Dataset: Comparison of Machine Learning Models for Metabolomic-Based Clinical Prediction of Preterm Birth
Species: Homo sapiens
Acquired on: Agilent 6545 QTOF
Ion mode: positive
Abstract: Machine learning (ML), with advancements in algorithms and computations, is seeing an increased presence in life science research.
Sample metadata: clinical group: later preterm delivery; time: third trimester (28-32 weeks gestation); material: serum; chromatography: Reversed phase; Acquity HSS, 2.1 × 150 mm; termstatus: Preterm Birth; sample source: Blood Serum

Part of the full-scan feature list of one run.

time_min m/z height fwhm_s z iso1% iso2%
0.75 73.532 4.1e3 3 - - -
0.75 110.009 2.7e4 3 1 10 9
0.76 151.036 7.2e3 4 1 15 11
0.76 147.113 5.2e3 2 1 10 -
0.76 168.077 4.3e3 2 - - -
0.77 140.069 5.9e3 3 - - -
0.80 175.119 1.0e4 4 1 6 -
0.81 219.083 9.0e3 3 1 5 -
0.81 197.101 5.4e3 3 1 6 -
0.82 158.964 2.5e4 4 1 2 -
0.82 90.977 2.3e4 4 - - -
0.82 226.952 1.8e5 4 1 2 -
0.82 430.913 3.2e4 3 1 3 1
0.82 362.926 2.7e4 3 1 3 -
0.82 566.887 1.5e4 2 1 6 -
0.82 634.875 1.5e4 2 1 5 -
0.82 702.862 1.4e4 2 1 6 -
0.82 770.849 1.0e4 2 1 7 -
0.82 294.939 9.9e3 3 1 3 -
0.82 838.836 8.4e3 2 1 10 -
0.82 906.823 4.5e3 2 1 9 -
0.83 498.900 1.8e4 3 1 4 -
0.83 242.925 5.1e3 3 - - -
0.83 348.079 5.3e4 2 1 6 1
0.83 296.065 1.4e4 2 1 8 5
0.83 416.066 6.5e3 2 1 7 -
0.84 280.092 3.2e5 4 1 6 1
0.84 537.194 6.2e4 2 1 9 2
0.84 605.181 6.6e3 2 - - -
0.84 221.018 3.6e3 4 - - -
0.84 484.053 3.5e3 2 1 9 -
0.85 420.884 3.6e3 2 - - -
0.85 352.896 4.0e3 2 - - -
0.86 216.923 1.8e4 2 - - -
0.86 218.920 4.8e3 2 - - -
0.88 184.095 5.4e3 1 - - -
0.90 104.108 4.0e5 5 1 3 -
0.90 162.113 2.1e5 3 1 4 -
0.90 114.067 6.6e4 12 - - -
0.91 140.069 2.5e4 7 1 4 -
0.91 146.118 7.2e3 8 - - -
0.91 227.125 5.0e3 2 - - -
0.91 136.048 2.5e4 2 1 3 8
0.91 80.948 3.7e3 7 - - -
0.92 203.053 5.6e4 11 1 4 -
0.92 338.049 5.4e3 7 1 9 -
0.93 166.085 2.1e5 4 1 5 -
0.93 219.171 9.2e3 3 1 8 -
0.94 115.037 7.7e4 5 1 2 -
0.94 214.141 5.1e3 3 - - -
0.94 144.103 5.8e5 8 1 6 -
0.94 118.123 4.5e5 7 1 4 -
0.95 277.213 9.5e3 2 1 10 -
0.95 100.112 9.1e3 6 1 6 -
0.96 192.160 3.4e5 4 1 7 -
0.96 134.118 9.6e4 3 1 4 -
0.96 202.180 5.1e4 4 1 8 -
0.96 113.108 9.0e3 3 - - -
0.96 174.149 1.2e4 4 1 9 -
0.96 160.134 1.0e4 4 1 8 -
0.96 276.217 7.0e3 4 - - -
0.97 173.092 9.6e3 6 1 7 -
0.97 199.116 4.2e3 7 1 10 -
0.97 229.155 1.4e4 5 1 9 -
0.99 118.086 7.8e4 9 - - -
0.99 160.097 4.0e3 8 1 10 -
0.99 258.110 1.1e5 6 1 5 -
1.00 215.070 2.8e4 9 1 4 -
1.00 148.097 9.2e3 10 1 6 -
1.00 214.072 7.9e3 8 - - -
1.02 132.077 1.5e4 9 - - -
1.02 186.087 3.4e3 8 - - -
1.02 130.086 9.0e3 8 1 6 -
1.03 189.074 1.0e5 8 1 4 1
1.03 233.063 3.8e4 10 - - -
1.03 130.050 3.8e3 11 - - -
1.03 72.081 3.7e3 8 - - -
1.04 116.071 5.4e4 9 1 4 -
1.05 218.102 6.5e3 9 - - -
1.05 187.058 4.2e3 10 - - -
1.07 132.102 1.4e4 8 1 5 -
1.12 229.067 5.3e3 8 - - -
1.14 259.025 8.5e3 7 1 6 -
1.18 112.028 8.9e4 8 - - -
1.18 103.023 3.6e3 8 - - -
1.18 112.530 5.0e3 8 - - -
1.19 166.084 3.8e3 4 1 10 -
1.20 269.054 7.0e3 5 - - -
1.23 177.007 1.4e4 5 - - -
1.23 140.069 6.3e3 4 1 5 -
1.23 192.980 4.3e3 5 - - -
1.24 191.053 2.2e4 4 1 5 2
1.25 189.073 1.3e5 4 1 4 1
1.26 118.086 2.3e5 3 1 3 -
1.26 72.081 2.3e4 3 1 4 -
1.26 205.068 5.2e3 5 1 9 -
1.26 192.160 1.9e5 3 1 6 -
1.26 182.081 1.6e5 3 1 6 -
1.26 169.035 7.4e4 3 1 4 1
1.26 134.117 7.1e4 3 1 4 -
